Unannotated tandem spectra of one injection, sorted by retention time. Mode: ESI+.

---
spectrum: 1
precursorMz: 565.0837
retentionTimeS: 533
mz_values: [371.055, 195.036, 329.007, 565.091, 310.997]
intensity_values: [100, 27, 14, 7, 5]

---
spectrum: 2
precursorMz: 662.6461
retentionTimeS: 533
mz_values: [644.631, 662.643, 262.254, 626.626, 280.260, 264.266, 614.633]
intensity_values: [100, 35, 24, 10, 5, 5, 4]

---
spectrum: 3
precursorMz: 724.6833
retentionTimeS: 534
mz_values: [724.677, 100.113, 664.526, 323.227, 324.230, 707.504, 341.235, 342.243, 83.086]
intensity_values: [100, 38, 23, 8, 6, 3, 2, 2, 2]

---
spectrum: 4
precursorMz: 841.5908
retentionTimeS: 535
mz_values: [647.558, 841.583, 217.018, 184.072]
intensity_values: [100, 83, 55, 6]

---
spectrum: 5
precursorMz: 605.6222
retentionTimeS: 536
mz_values: [217.019, 411.046, 218.025, 412.040]
intensity_values: [100, 28, 19, 5]

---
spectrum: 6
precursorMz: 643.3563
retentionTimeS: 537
mz_values: [608.569, 341.306, 342.310, 607.567, 610.187, 626.581]
intensity_values: [100, 35, 33, 25, 6, 6]

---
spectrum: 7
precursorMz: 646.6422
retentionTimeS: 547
mz_values: [646.649, 278.285, 611.577, 628.639, 264.269, 296.295, 266.285, 616.639, 609.574, 343.312]
intensity_values: [100, 26, 14, 7, 6, 4, 3, 2, 1, 1]

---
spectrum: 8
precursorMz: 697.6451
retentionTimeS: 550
mz_values: [697.641, 59.063, 582.545, 652.661, 679.688, 580.529, 339.283, 679.661, 311.311, 340.293, 680.607, 695.388, 398.335, 341.302, 606.554, 581.524, 412.357, 369.343, 679.939, 662.615, 382.345]
intensity_values: [100, 19, 12, 6, 4, 2, 2, 2, 2, 2, 1, 1, 1, 1, 1, 1, 1, 1, 1, 1, 1]

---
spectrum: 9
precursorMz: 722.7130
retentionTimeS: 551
mz_values: [722.714, 59.063, 646.653, 607.565, 369.351, 705.509, 264.268, 628.637, 664.653, 704.687, 479.408]
intensity_values: [100, 12, 4, 2, 2, 1, 1, 1, 1, 1, 1]

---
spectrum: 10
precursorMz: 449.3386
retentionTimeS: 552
mz_values: [449.339, 59.063, 195.032, 196.040, 116.967]
intensity_values: [100, 76, 10, 4, 3]

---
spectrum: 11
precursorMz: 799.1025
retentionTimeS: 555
mz_values: [411.048, 217.018, 605.076, 799.107, 587.068]
intensity_values: [100, 54, 34, 19, 4]

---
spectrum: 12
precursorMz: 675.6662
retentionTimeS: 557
mz_values: [640.626, 360.351, 642.287, 675.662, 642.483, 658.638, 641.693, 642.069, 642.673, 638.577]
intensity_values: [100, 39, 11, 10, 9, 7, 6, 6, 6, 5]

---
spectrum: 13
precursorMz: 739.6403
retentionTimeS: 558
mz_values: [680.620, 681.641, 681.617, 59.063]
intensity_values: [100, 11, 10, 5]

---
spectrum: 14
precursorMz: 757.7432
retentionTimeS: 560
mz_values: [757.743, 675.591, 100.114, 697.588, 337.245, 338.247, 355.256]
intensity_values: [100, 45, 28, 22, 6, 5, 2]

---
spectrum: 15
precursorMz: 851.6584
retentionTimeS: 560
mz_values: [195.038, 681.627, 816.660, 792.598, 578.499, 675.593, 184.075, 818.631, 800.650, 786.612]
intensity_values: [100, 21, 15, 10, 7, 6, 6, 6, 5, 4]

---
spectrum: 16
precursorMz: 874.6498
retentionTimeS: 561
mz_values: [680.622, 874.651, 217.019]
intensity_values: [100, 86, 47]

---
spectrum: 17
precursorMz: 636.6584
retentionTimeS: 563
mz_values: [636.661, 618.655, 268.300, 368.390, 286.310]
intensity_values: [100, 31, 22, 8, 4]

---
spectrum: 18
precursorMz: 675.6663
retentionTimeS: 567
mz_values: [640.628, 360.353, 675.664]
intensity_values: [100, 17, 8]

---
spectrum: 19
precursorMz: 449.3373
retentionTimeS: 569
mz_values: [59.062, 449.337, 419.311, 388.949, 196.037, 254.085]
intensity_values: [100, 85, 14, 13, 11, 6]

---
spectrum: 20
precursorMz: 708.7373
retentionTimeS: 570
mz_values: [708.736, 369.350, 59.063, 673.642, 295.223, 478.897, 423.315, 673.608, 663.467, 593.590, 551.343, 370.351, 295.237, 650.680, 630.810, 195.044, 690.685, 673.571]
intensity_values: [100, 13, 11, 4, 3, 2, 2, 2, 2, 2, 2, 1, 1, 1, 1, 1, 1, 1]

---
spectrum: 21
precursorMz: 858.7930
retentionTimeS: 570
mz_values: [858.801, 547.472, 549.488, 841.697, 793.554, 763.506, 575.512, 775.546, 184.073, 59.062, 545.457, 613.483, 195.035, 823.611, 573.483]
intensity_values: [100, 65, 19, 16, 7, 6, 5, 5, 5, 5, 4, 4, 4, 3, 3]

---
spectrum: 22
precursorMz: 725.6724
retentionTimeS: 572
mz_values: [725.663, 59.062, 666.478, 542.493, 707.731, 707.701, 666.497, 335.129, 362.270, 195.037, 325.314, 542.473, 690.629, 100.111, 592.533]
intensity_values: [100, 15, 4, 4, 3, 3, 2, 1, 1, 1, 1, 1, 1, 1, 1]

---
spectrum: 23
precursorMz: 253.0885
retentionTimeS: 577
mz_values: [195.036, 116.968, 59.063, 253.090, 134.979]
intensity_values: [100, 66, 44, 13, 5]

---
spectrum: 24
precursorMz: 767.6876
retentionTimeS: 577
mz_values: [767.684, 663.625, 397.366, 341.317, 494.385, 59.062, 341.301, 184.072, 708.500, 647.522, 493.423, 467.412, 663.695, 524.484, 510.460, 750.632, 685.434]
intensity_values: [100, 37, 12, 6, 5, 5, 5, 3, 3, 3, 3, 2, 2, 2, 2, 2, 1]

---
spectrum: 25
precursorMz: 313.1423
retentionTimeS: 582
mz_values: [149.023, 91.054, 205.084, 313.143, 296.197, 59.064, 187.037, 295.233, 269.029]
intensity_values: [100, 99, 32, 28, 21, 7, 7, 6, 4]

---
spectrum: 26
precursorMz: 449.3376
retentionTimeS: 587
mz_values: [59.063, 449.334, 369.296, 195.044, 195.032, 217.022]
intensity_values: [100, 79, 17, 10, 6, 6]

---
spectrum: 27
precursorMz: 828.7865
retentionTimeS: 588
mz_values: [828.775, 810.771, 530.529, 264.270, 546.522, 184.074, 769.467, 599.500, 811.698, 561.495, 770.604, 528.515, 522.522, 548.537, 236.240, 601.533, 573.485, 529.429, 550.565]
intensity_values: [100, 58, 11, 8, 8, 6, 5, 5, 4, 4, 4, 4, 4, 3, 3, 3, 3, 3, 2]

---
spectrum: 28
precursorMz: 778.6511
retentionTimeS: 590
mz_values: [743.620, 507.439, 521.455, 535.473, 577.520, 761.638, 473.329, 221.048, 491.339, 533.458, 522.522, 725.608, 519.443, 505.427, 479.411, 237.044, 481.425, 493.422, 489.320, 461.297, 547.465, 731.568]
intensity_values: [100, 42, 29, 28, 26, 22, 19, 16, 14, 14, 14, 13, 12, 10, 9, 8, 7, 6, 6, 5, 5, 4]

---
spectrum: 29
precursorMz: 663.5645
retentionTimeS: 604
mz_values: [369.354, 663.571, 495.267, 607.394, 551.319, 295.227, 439.209, 551.344, 243.213, 277.211, 201.167, 161.137, 259.252, 287.267, 645.537, 147.116]
intensity_values: [100, 83, 24, 23, 17, 8, 7, 7, 7, 6, 6, 5, 5, 5, 5, 4]

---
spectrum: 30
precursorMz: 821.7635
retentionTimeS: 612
mz_values: [548.475, 576.507, 524.476, 523.471, 550.490, 547.471, 522.460, 575.502, 578.520, 521.455, 549.487, 604.538, 577.518, 804.716, 552.511, 603.535]
intensity_values: [100, 86, 81, 51, 50, 49, 42, 37, 27, 26, 25, 12, 10, 6, 5, 4]

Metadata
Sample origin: Homo sapiens
Material: fasted plasma
Clinical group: bipolar disorder (type I)
Method: positive mode QTOF
Study: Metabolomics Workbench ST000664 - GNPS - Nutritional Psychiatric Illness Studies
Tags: Metabolomics Workbench, ST000664, MS analysis
Repository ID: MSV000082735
